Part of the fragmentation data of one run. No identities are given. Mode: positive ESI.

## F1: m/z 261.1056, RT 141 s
MZ, INTENSITY
120.046, 1000
98.937, 556
116.951, 248
170.042, 243
134.965, 166
160.083, 158
187.098, 158
170.069, 144
103.017, 95
86.020, 95
121.050, 81
215.096, 78
91.014, 65
152.978, 48
130.032, 47
152.030, 44
176.982, 43
158.971, 35
68.005, 31
151.017, 30
116.035, 29
146.030, 28
158.066, 26
261.104, 25
169.030, 25
114.021, 24
148.047, 23
110.036, 22
168.051, 22
124.029, 21
197.083, 21
93.032, 19
157.984, 18
120.945, 17
153.040, 17
171.073, 17

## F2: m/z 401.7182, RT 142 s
MZ, INTENSITY
244.109, 1000
147.046, 706
136.044, 577
299.193, 424
70.021, 370
84.040, 369
129.069, 364
233.108, 331
227.083, 299
130.017, 298
281.181, 295
181.108, 286
261.104, 177
396.251, 139
245.111, 125
182.104, 120
183.122, 113
247.124, 107
200.116, 106
183.088, 92
172.118, 90
197.104, 84
219.127, 84
271.197, 79
282.169, 77
300.197, 75
155.088, 74
318.168, 74
264.154, 70
101.070, 65
378.239, 61
234.110, 55
130.073, 55
169.071, 49
335.197, 47
120.047, 46

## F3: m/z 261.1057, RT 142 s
MZ, INTENSITY
120.047, 1000
98.937, 929
116.951, 325
170.041, 288
134.964, 187
160.085, 140
103.016, 129
170.068, 128
215.096, 81
91.015, 78
187.098, 78
86.020, 75
152.979, 64
68.005, 63
121.051, 60
194.996, 57
158.069, 56
130.033, 45
158.970, 41
124.028, 38
99.942, 37
197.082, 36
261.103, 35
110.035, 31
114.019, 30
176.980, 28
152.028, 27
233.109, 27
84.040, 23
129.037, 22
188.081, 21
151.019, 21
153.039, 20
143.055, 19
93.029, 18
105.035, 18

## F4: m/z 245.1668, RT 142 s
MZ, INTENSITY
172.085, 1000
182.070, 846
167.045, 595
86.056, 585
168.053, 508
157.060, 441
171.077, 439
170.069, 395
130.033, 378
154.044, 288
120.046, 283
144.049, 200
228.080, 173
158.066, 168
156.052, 166
118.032, 106
131.039, 102
169.057, 100
146.029, 95
143.042, 94
98.938, 76
116.950, 74
98.022, 72
210.071, 63
102.931, 56
132.047, 56
173.088, 51
188.047, 49
153.040, 47
117.022, 47
183.076, 44
118.983, 41
84.039, 40
134.964, 40
217.111, 38
142.035, 33

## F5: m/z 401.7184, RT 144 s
MZ, INTENSITY
244.109, 1000
136.044, 702
147.046, 579
84.039, 430
129.070, 428
299.194, 414
70.021, 407
281.180, 325
233.108, 319
181.108, 301
130.018, 238
227.080, 228
261.107, 197
396.249, 193
183.124, 150
247.125, 132
200.116, 127
182.103, 123
245.113, 115
288.141, 113
172.117, 97
219.128, 96
183.089, 96
197.106, 88
155.090, 86
130.970, 74
202.097, 72
143.087, 71
236.159, 69
271.192, 67
282.164, 67
119.015, 67
292.972, 66
264.151, 63
300.192, 63
120.046, 60

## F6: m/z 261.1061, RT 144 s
MZ, INTENSITY
120.047, 1000
98.937, 986
116.951, 332
170.041, 271
134.965, 171
170.069, 159
187.098, 129
160.083, 109
215.095, 80
86.019, 63
103.016, 61
152.977, 60
121.052, 43
99.940, 41
68.004, 34
168.054, 33
176.980, 33
114.019, 33
233.105, 29
261.106, 29
152.027, 28
151.020, 27
158.065, 26
110.035, 22
118.981, 22
91.014, 21
100.933, 21
102.932, 21
124.026, 21
148.046, 21
70.020, 21
105.034, 21
130.033, 21
158.969, 20
111.056, 19
171.045, 19

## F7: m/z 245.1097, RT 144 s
MZ, INTENSITY
182.070, 1000
172.085, 948
167.046, 598
171.077, 479
168.052, 425
130.032, 408
157.060, 404
170.069, 360
154.044, 263
120.046, 239
86.056, 200
131.039, 159
132.047, 149
158.068, 143
146.030, 129
144.049, 126
183.077, 125
228.080, 114
70.021, 110
118.030, 94
156.052, 87
98.938, 79
210.067, 73
98.023, 65
173.090, 64
103.017, 62
115.020, 60
169.057, 60
184.088, 44
245.107, 43
120.945, 41
160.082, 39
155.052, 38
117.023, 37
181.065, 37
116.952, 36

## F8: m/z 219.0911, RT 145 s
MZ, INTENSITY
98.937, 1000
120.046, 440
116.951, 361
134.965, 225
146.066, 80
103.017, 69
152.977, 59
91.016, 37
112.998, 37
176.983, 33
128.023, 31
131.040, 30
158.968, 27
105.032, 25
129.036, 24
110.033, 23
118.031, 23
194.996, 23
71.910, 22
130.032, 22
99.940, 18
132.928, 16

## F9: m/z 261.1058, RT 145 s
MZ, INTENSITY
120.046, 1000
98.937, 939
170.041, 476
116.951, 343
86.019, 204
134.965, 149
114.020, 128
103.017, 116
170.070, 100
160.084, 79
152.978, 78
187.099, 76
121.049, 64
261.108, 54
233.106, 49
171.047, 41
169.035, 40
68.004, 39
99.939, 36
152.027, 36
215.096, 34
153.036, 31
110.037, 31
71.909, 30
96.006, 29
91.014, 29
200.961, 28
194.995, 27
131.016, 27
141.036, 26
132.050, 23
112.997, 22
158.966, 20
102.929, 19
158.002, 19
157.984, 18

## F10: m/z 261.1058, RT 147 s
MZ, INTENSITY
120.046, 1000
170.041, 625
114.020, 230
86.020, 177
98.937, 131
103.017, 122
170.069, 95
261.106, 87
169.034, 58
121.049, 50
116.950, 44
131.017, 43
233.107, 39
68.005, 34
171.044, 30
91.015, 28
126.009, 25
134.964, 22
153.037, 22
107.012, 19
105.032, 18
98.009, 18
136.043, 16
148.046, 16
188.081, 15
93.030, 14
158.004, 14
171.070, 14
112.999, 13
152.030, 13
141.034, 12
142.043, 12
215.096, 11
168.053, 10

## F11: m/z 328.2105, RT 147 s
MZ, INTENSITY
229.134, 1000
70.021, 413
169.106, 216
120.046, 82
317.067, 61
177.029, 61
183.122, 54
197.105, 53
230.137, 53
72.038, 47
130.034, 43
91.014, 40
116.951, 40
132.069, 38
98.936, 33
299.053, 33
86.057, 32
98.021, 31
261.104, 28
136.045, 23
114.055, 23
71.026, 22
121.048, 21
280.084, 20
110.036, 20
170.043, 18
303.069, 17

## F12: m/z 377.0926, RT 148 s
MZ, INTENSITY
333.040, 1000
315.029, 257
334.041, 153
292.971, 120
335.080, 115
120.047, 95
157.962, 93
252.951, 77
91.015, 76
98.937, 74
256.948, 66
274.956, 62
335.046, 62
316.032, 60
116.950, 56
317.069, 55
177.028, 46
136.044, 44
84.040, 40
195.061, 39
129.069, 37
293.061, 36
110.035, 36
336.091, 34
164.972, 33
299.058, 33
86.056, 33
216.929, 33
139.949, 32
171.047, 32
280.082, 30
167.945, 28
205.046, 28
287.028, 28
234.940, 27
305.042, 27

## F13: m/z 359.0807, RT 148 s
MZ, INTENSITY
335.079, 1000
317.068, 585
299.055, 251
336.082, 123
129.070, 94
98.937, 91
84.003, 89
115.052, 87
84.040, 83
226.097, 81
70.021, 65
300.060, 64
263.120, 52
318.072, 52
86.055, 51
337.094, 48
130.017, 47
274.956, 45
198.101, 42
116.951, 42
120.046, 41
134.967, 39
292.969, 38
301.070, 30
110.035, 29
148.033, 28
169.987, 27
319.083, 25
183.126, 23
294.165, 23
262.056, 22
280.076, 22
228.155, 22
170.031, 22
244.043, 22
151.972, 21

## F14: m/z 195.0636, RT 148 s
MZ, INTENSITY
138.035, 1000
110.035, 271
195.063, 189
123.009, 152
83.019, 109
150.939, 88
132.926, 76
154.044, 59
109.004, 40
139.038, 38
124.078, 37
70.020, 36
98.022, 36
72.894, 34
69.001, 25
142.924, 25
169.105, 22
70.914, 21
91.016, 17
155.945, 16
111.020, 14
90.909, 13
173.956, 13
130.931, 13
168.951, 13
124.013, 12
148.943, 12
105.032, 11
81.003, 11

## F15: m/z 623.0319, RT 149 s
MZ, INTENSITY
540.003, 1000
623.031, 898
477.984, 363
558.014, 334
475.989, 242
393.962, 221
455.982, 211
413.969, 141
415.964, 129
331.942, 114
541.007, 99
351.948, 90
289.928, 59
457.977, 57
269.919, 51
290.911, 50
287.932, 43
333.938, 43
125.958, 43
291.924, 42
329.945, 42
478.983, 38
349.954, 38
373.953, 37

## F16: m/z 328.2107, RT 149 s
MZ, INTENSITY
229.135, 1000
70.020, 484
169.106, 255
215.116, 244
72.038, 134
183.123, 124
86.056, 115
98.937, 113
129.072, 111
177.030, 110
231.146, 73
116.953, 69
197.104, 69
84.039, 67
120.047, 67
230.141, 67
110.036, 63
244.147, 60
137.017, 57
243.025, 54
171.047, 51
246.079, 49
130.031, 44
71.024, 44
191.950, 44
134.964, 40
139.057, 38
144.052, 37
233.113, 37
215.087, 36

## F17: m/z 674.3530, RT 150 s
MZ, INTENSITY
244.110, 1000
233.108, 142
147.046, 141
504.241, 136
245.112, 129
261.106, 104
268.149, 55
227.081, 43
505.243, 41
407.182, 37
70.021, 23
234.112, 23
171.087, 22
143.086, 19
130.017, 19
262.108, 16
280.081, 11
136.043, 10
246.115, 10
376.175, 10

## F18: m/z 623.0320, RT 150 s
MZ, INTENSITY
540.003, 1000
623.031, 922
477.984, 406
558.014, 337
393.962, 236
475.988, 221
455.982, 201
415.964, 142
413.969, 136
331.942, 134
541.006, 101
351.949, 90
289.928, 71
457.978, 60
353.945, 54
269.918, 50
329.946, 47
373.954, 45
333.937, 44
478.983, 43
125.958, 42
290.912, 41
287.932, 39
395.958, 39
311.934, 38

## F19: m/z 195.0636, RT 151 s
MZ, INTENSITY
138.035, 1000
110.035, 303
195.063, 267
123.009, 177
150.939, 95
132.926, 77
109.002, 58
83.018, 55
139.038, 50
154.045, 48
98.021, 47
70.021, 36
72.894, 30
69.001, 28
124.077, 27
142.922, 23
111.037, 20
169.107, 18
98.937, 17
130.929, 14
70.913, 14
90.909, 13
136.017, 12
111.018, 11
108.020, 11
153.039, 11
155.944, 10
81.003, 10

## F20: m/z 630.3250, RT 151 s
MZ, INTENSITY
244.110, 1000
630.324, 213
147.046, 194
245.113, 154
391.189, 97
369.182, 92
240.115, 76
227.081, 73
129.069, 71
387.193, 70
222.102, 43
337.176, 39
359.201, 34
130.017, 33
120.047, 32
392.194, 31
484.252, 29
241.115, 26
246.115, 26
309.178, 24
456.254, 24
388.196, 23
70.021, 22
370.182, 22
217.106, 22
304.151, 20
84.040, 17
231.130, 16
148.048, 14
211.121, 12
485.251, 12
335.083, 11
258.144, 11
139.055, 10
312.178, 10

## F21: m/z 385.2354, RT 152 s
MZ, INTENSITY
215.117, 1000
127.053, 504
155.052, 410
70.021, 248
272.144, 206
86.056, 95
216.120, 89
169.106, 73
143.087, 42
171.086, 36
255.117, 36
128.057, 32
156.057, 26
226.134, 25
110.036, 24
273.145, 23
254.132, 19
173.065, 19
217.122, 12
71.026, 10

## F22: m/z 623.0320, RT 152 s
MZ, INTENSITY
540.003, 1000
623.031, 944
477.984, 386
558.015, 326
475.989, 234
393.962, 213
455.981, 205
413.968, 160
415.966, 140
331.942, 111
541.006, 93
351.948, 86
457.978, 66
289.928, 62
329.946, 54
373.953, 48
353.946, 47
269.920, 41
291.924, 41
274.916, 40
290.912, 40
287.933, 39
478.979, 37
311.935, 36

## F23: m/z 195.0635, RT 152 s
MZ, INTENSITY
138.035, 1000
110.035, 253
195.063, 235
123.009, 151
83.019, 110
150.938, 61
139.038, 60
132.926, 55
154.044, 48
109.005, 46
70.022, 29
98.021, 25
72.894, 25
142.923, 22
69.001, 21
153.034, 19
124.076, 17
169.110, 16
155.944, 16
70.915, 15
81.004, 13
111.020, 11
82.009, 10

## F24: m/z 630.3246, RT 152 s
MZ, INTENSITY
244.110, 1000
229.133, 530
255.090, 442
272.120, 439
518.234, 403
147.047, 279
614.298, 277
227.092, 269
183.099, 189
630.326, 180
245.111, 163
157.080, 161
358.145, 154
403.168, 151
386.140, 142
375.172, 127
213.066, 115
501.208, 106
240.116, 80
615.302, 75
112.052, 75
391.188, 74
70.022, 66
175.092, 59
519.238, 59
344.121, 57
273.126, 56
369.178, 56
387.193, 55
86.020, 55
230.138, 53
129.069, 53
484.257, 52
120.045, 51
404.170, 50
314.155, 50

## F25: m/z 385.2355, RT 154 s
MZ, INTENSITY
215.117, 1000
127.053, 443
155.053, 394
70.021, 289
272.144, 188
216.120, 121
86.055, 113
169.107, 89
110.035, 47
143.089, 45
171.086, 36
156.055, 35
128.056, 33
120.047, 32
255.115, 30
226.133, 27
273.146, 27
98.937, 20
266.106, 18
249.078, 18
128.037, 16
195.065, 15
118.053, 14
173.064, 13
327.109, 13
101.034, 12
237.104, 12
309.095, 11
116.953, 11
282.073, 11
343.082, 11
154.044, 10
345.121, 10
130.972, 10
325.071, 10

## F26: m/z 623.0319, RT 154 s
MZ, INTENSITY
540.003, 1000
623.031, 936
477.984, 375
558.016, 345
475.989, 233
393.962, 228
455.982, 213
413.970, 153
415.964, 144
331.942, 127
351.950, 106
541.005, 92
289.927, 75
457.978, 62
353.944, 52
287.933, 43
269.920, 43
291.924, 42
290.912, 41
329.946, 39
395.960, 38
125.958, 38
373.955, 37
311.934, 37
411.973, 35
478.981, 34
352.933, 34

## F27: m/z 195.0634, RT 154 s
MZ, INTENSITY
138.035, 1000
195.063, 250
110.036, 231
123.009, 153
83.019, 67
132.926, 63
139.039, 49
154.046, 46
98.022, 44
150.939, 43
109.003, 42
70.021, 32
72.895, 31
124.081, 21
111.019, 16
153.036, 15
90.907, 15
69.000, 14
72.038, 14
173.959, 14
70.913, 13
155.946, 12
168.950, 12
142.924, 10

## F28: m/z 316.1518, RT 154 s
MZ, INTENSITY
272.119, 1000
213.064, 227
200.127, 217
183.099, 150
70.021, 145
112.051, 120
227.093, 109
255.090, 97
273.121, 87
229.135, 75
195.054, 68
292.971, 58
185.067, 50
157.080, 47
140.049, 41
141.072, 35
98.937, 33
175.092, 32
104.017, 27
155.089, 27
153.036, 26
110.036, 26
201.128, 23
120.046, 22
115.053, 21
212.082, 20
160.006, 20
116.951, 19
60.964, 18
298.136, 18
86.056, 17
274.122, 17
202.023, 17
274.958, 16
256.951, 16
178.021, 15

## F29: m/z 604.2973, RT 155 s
MZ, INTENSITY
261.106, 1000
326.158, 915
227.082, 876
169.106, 811
233.108, 765
197.105, 759
136.044, 655
489.229, 653
604.297, 409
360.181, 347
441.227, 281
116.036, 238
262.109, 215
490.231, 210
70.021, 197
327.161, 190
461.234, 162
229.097, 157
342.169, 142
245.093, 133
234.112, 115
228.084, 115
198.107, 109
361.182, 84
170.110, 82
201.100, 73
442.230, 72
72.037, 70
137.047, 64
298.162, 57
209.069, 55
344.172, 54
293.098, 43
181.070, 42
491.236, 40
343.169, 39

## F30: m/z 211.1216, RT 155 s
MZ, INTENSITY
154.044, 1000
138.096, 513
98.022, 392
70.021, 382
211.121, 372
183.123, 298
86.055, 222
114.056, 162
153.036, 151
155.125, 148
155.051, 88
137.038, 52
127.054, 49
111.989, 48
126.046, 43
194.094, 41
110.030, 33
166.094, 31
113.033, 31
71.025, 30
139.098, 26
99.053, 25
130.930, 24
167.054, 21
167.126, 19
156.050, 19
99.028, 19
125.040, 18
126.094, 17
109.051, 17
72.002, 17
132.925, 17
156.125, 16
150.941, 16
127.923, 15
134.026, 15

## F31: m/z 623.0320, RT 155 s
MZ, INTENSITY
540.003, 1000
623.031, 922
477.984, 392
558.014, 343
393.962, 246
475.989, 225
455.982, 209
413.969, 149
415.965, 142
331.942, 127
541.006, 107
351.949, 87
289.928, 75
457.977, 72
287.933, 51
329.947, 48
333.936, 46
290.913, 44
353.946, 43
291.923, 41
395.958, 40
373.955, 39
269.920, 37
478.984, 36

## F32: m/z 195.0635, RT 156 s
MZ, INTENSITY
138.035, 1000
195.064, 329
110.035, 289
123.008, 199
83.019, 76
132.926, 71
150.939, 60
154.044, 59
109.003, 57
139.038, 52
124.078, 39
69.000, 35
72.894, 32
153.036, 28
70.021, 27
173.959, 24
111.018, 23
141.108, 20
193.024, 19
98.021, 18
169.105, 16
111.040, 16
70.914, 15
136.019, 12
122.051, 12
142.924, 11

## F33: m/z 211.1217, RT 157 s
MZ, INTENSITY
154.044, 1000
70.021, 612
138.096, 558
211.122, 470
98.021, 351
183.124, 297
86.056, 246
153.036, 211
114.056, 208
155.125, 125
155.050, 85
110.033, 83
72.000, 67
194.094, 57
137.038, 54
125.037, 47
127.053, 47
111.991, 45
126.046, 39
209.101, 37
166.095, 33
84.041, 30
132.926, 26
150.939, 25
137.074, 22
82.025, 20
97.038, 20
168.107, 19
193.109, 18
109.051, 17
139.098, 17
80.008, 16
99.025, 15
104.020, 14
122.049, 13
170.075, 13

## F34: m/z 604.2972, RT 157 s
MZ, INTENSITY
261.105, 1000
326.158, 880
227.081, 705
233.109, 705
197.105, 670
136.044, 635
169.106, 513
489.227, 463
604.297, 444
360.181, 405
116.035, 240
262.108, 194
490.235, 151
70.022, 147
228.084, 140
327.161, 129
342.168, 129
441.227, 126
229.097, 115
234.111, 112
171.050, 111
198.107, 107
462.232, 105
461.230, 99
245.092, 83
361.184, 81
244.111, 80
72.035, 79
170.108, 73
86.057, 73
211.123, 61
302.150, 51
314.177, 46
390.156, 44
181.070, 43
423.221, 42

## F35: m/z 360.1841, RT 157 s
MZ, INTENSITY
229.133, 1000
70.021, 376
120.046, 282
104.015, 207
292.972, 194
274.959, 183
217.111, 132
230.136, 116
188.049, 114
256.945, 108
116.036, 92
98.938, 89
110.035, 83
86.056, 81
153.072, 74
183.125, 72
134.967, 62
116.954, 59
129.069, 58
310.983, 43
143.087, 40
201.082, 40
218.116, 37
219.117, 37
84.041, 35
229.094, 35
158.945, 34
211.123, 33
98.021, 32
170.031, 32
181.072, 31
146.031, 31
229.050, 31
106.012, 28

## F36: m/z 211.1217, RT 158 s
MZ, INTENSITY
70.021, 1000
154.045, 870
138.096, 674
211.122, 668
98.021, 436
114.055, 388
183.122, 240
153.037, 215
72.000, 201
86.056, 175
155.124, 146
110.035, 124
127.052, 120
155.050, 89
132.926, 88
137.038, 86
125.036, 85
194.092, 74
71.024, 72
167.126, 67
150.938, 62
140.109, 60
139.099, 51
72.894, 50
126.048, 44
166.094, 38
122.051, 37
115.058, 36
85.904, 36
98.936, 35
111.992, 35
121.048, 33
92.978, 32
149.081, 31
152.038, 31
130.033, 29

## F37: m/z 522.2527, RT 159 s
MZ, INTENSITY
302.156, 1000
171.049, 632
86.020, 367
143.051, 348
136.044, 306
189.099, 228
193.071, 186
303.158, 129
345.123, 88
172.052, 86
120.047, 54
155.054, 53
86.057, 53
242.134, 52
305.067, 50
144.051, 46
194.074, 45
284.148, 42
129.069, 41
327.106, 39
132.071, 38
189.061, 37
137.048, 36
331.098, 34
309.099, 33
134.967, 31
329.142, 31
98.937, 30
143.089, 30
226.135, 30
333.128, 29
190.099, 28
68.005, 28
84.040, 27
244.110, 27
321.074, 27

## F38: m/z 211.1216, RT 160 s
MZ, INTENSITY
211.121, 1000
138.096, 954
70.021, 874
154.044, 787
98.022, 616
114.056, 606
183.123, 413
72.001, 246
86.056, 142
155.125, 133
153.036, 131
127.052, 108
110.025, 76
209.107, 76
166.094, 75
167.126, 70
194.093, 62
139.101, 59
137.039, 58
96.043, 56
125.038, 51
111.991, 46
155.048, 46
99.026, 41
71.024, 33
122.050, 31
115.059, 30
95.032, 24
126.044, 23
165.109, 22
184.127, 20
124.042, 20
126.096, 20
111.055, 20
169.068, 19
83.019, 18

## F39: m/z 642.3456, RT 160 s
MZ, INTENSITY
226.098, 1000
472.234, 909
355.151, 377
198.099, 279
473.237, 215
455.206, 182
115.052, 165
227.101, 142
357.166, 120
70.021, 98
375.177, 84
454.225, 83
356.152, 82
258.091, 79
358.161, 64
314.158, 60
143.087, 56
241.064, 56
525.262, 53
229.097, 51
240.080, 46
474.238, 45
118.052, 43
373.164, 41
602.024, 40
497.264, 39
327.152, 36
213.066, 34
376.176, 34
199.102, 31
211.121, 30
407.141, 30
456.213, 30
268.146, 28
230.089, 28
86.055, 27

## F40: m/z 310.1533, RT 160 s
MZ, INTENSITY
244.146, 1000
98.937, 956
116.951, 545
120.047, 489
147.083, 448
129.068, 345
84.040, 330
70.021, 306
134.965, 286
130.054, 283
217.113, 280
104.017, 276
303.109, 243
300.155, 190
226.134, 188
211.121, 149
245.148, 149
287.018, 138
243.024, 134
249.075, 120
245.111, 114
285.097, 111
267.086, 101
231.103, 73
152.977, 70
167.053, 69
110.035, 62
245.003, 60
155.089, 59
226.990, 53
86.054, 51
181.107, 51
155.052, 50
181.071, 50
269.006, 50
208.049, 49

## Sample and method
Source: Paenibacillus
Mass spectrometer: impact HD
Material: bacterial culture extract
Treatment: coffee extract
Medium: BHI
Time: 96 h
Study: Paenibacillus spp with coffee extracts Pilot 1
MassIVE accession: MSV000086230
